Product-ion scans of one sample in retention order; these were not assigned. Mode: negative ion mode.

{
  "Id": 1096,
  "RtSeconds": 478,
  "peaks": [[550.4715,6914],[551.6846,854],[559.0837,872],[564.4875,10000],[565.5771,954],[566.3339,629],[592.7877,2083],[606.3333,1081],[625.5000,210],[640.4167,698],[646.5050,1598],[647.6815,467],[686.5833,511],[694.7504,397]]
}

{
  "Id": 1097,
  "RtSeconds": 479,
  "peaks": [[550.5102,3806],[551.0833,125],[564.4188,10000],[565.5081,2388],[581.6713,293],[646.9174,411],[647.5833,302],[655.4167,244],[666.9175,619]]
}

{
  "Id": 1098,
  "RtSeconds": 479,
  "peaks": [[550.4636,10000],[551.5868,2876],[564.3659,8501],[565.2408,1042],[646.6667,902]]
}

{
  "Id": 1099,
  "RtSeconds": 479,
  "peaks": [[550.3010,7510],[551.6081,2028],[564.4513,10000],[565.4454,1458],[606.6667,208],[610.4167,303],[620.7500,134],[632.5833,492],[660.6667,403],[674.5859,1858]]
}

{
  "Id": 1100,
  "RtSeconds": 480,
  "peaks": [[550.6553,4382],[551.4635,1605],[564.5522,10000],[565.5604,2367],[568.3333,1131],[592.3333,323],[593.4183,786],[603.3333,785],[604.4167,550],[620.7508,2400],[645.3358,1482],[646.8333,1455],[659.5995,419]]
}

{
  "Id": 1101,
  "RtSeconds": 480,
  "peaks": [[550.5620,8540],[551.3400,3899],[552.7532,353],[561.1667,232],[564.4920,10000],[565.3934,6909],[646.6513,1577],[647.6667,845]]
}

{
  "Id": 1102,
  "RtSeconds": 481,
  "peaks": [[550.4705,10000],[551.2504,5146],[564.4255,6880],[565.3912,4238],[575.5000,380],[580.5000,102],[594.6667,687],[599.5004,1761],[606.8333,2646],[618.5833,195],[646.9167,4807],[647.4167,1361]]
}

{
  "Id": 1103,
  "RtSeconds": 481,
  "peaks": [[550.6934,6157],[552.6667,1132],[564.5247,10000],[565.6538,1126],[566.5000,302],[567.5000,136],[649.5833,364]]
}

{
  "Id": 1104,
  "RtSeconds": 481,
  "peaks": [[550.4511,10000],[551.5833,1229],[564.5882,6978],[565.3853,2208],[580.6667,258],[594.3415,1479],[650.5000,377],[667.5858,3035],[681.2500,219]]
}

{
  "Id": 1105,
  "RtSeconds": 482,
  "peaks": [[537.2500,460],[550.4252,10000],[551.5949,2874],[561.5833,143],[564.3906,6025],[565.6733,710],[567.2500,787],[647.4232,553],[688.3333,916],[694.5000,198]]
}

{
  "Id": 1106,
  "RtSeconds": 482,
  "peaks": [[550.4603,3970],[551.5460,2876],[552.2503,2546],[564.5115,10000],[565.4487,3247],[566.3333,182],[575.1707,900],[594.6667,953],[611.5833,769],[646.7507,1364],[658.6667,258]]
}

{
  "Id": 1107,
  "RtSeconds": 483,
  "peaks": [[550.4929,4053],[563.6670,493],[564.4219,10000],[565.3387,695],[567.0833,390],[592.5222,159],[606.5892,385],[618.5040,808],[634.4348,657],[646.6921,506],[647.6667,154],[660.7500,416],[687.5833,405]]
}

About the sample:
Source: Mus musculus
Acquired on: TSQ Altis
Study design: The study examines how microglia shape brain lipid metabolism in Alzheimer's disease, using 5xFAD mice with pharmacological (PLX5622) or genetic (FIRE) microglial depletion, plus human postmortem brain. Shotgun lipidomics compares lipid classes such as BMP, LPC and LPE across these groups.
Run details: material: cerebrum (brain); treatment: control diet (OpenStandard Diet); sample source: Cerebrum; chromatography: None (Direct infusion)
Title: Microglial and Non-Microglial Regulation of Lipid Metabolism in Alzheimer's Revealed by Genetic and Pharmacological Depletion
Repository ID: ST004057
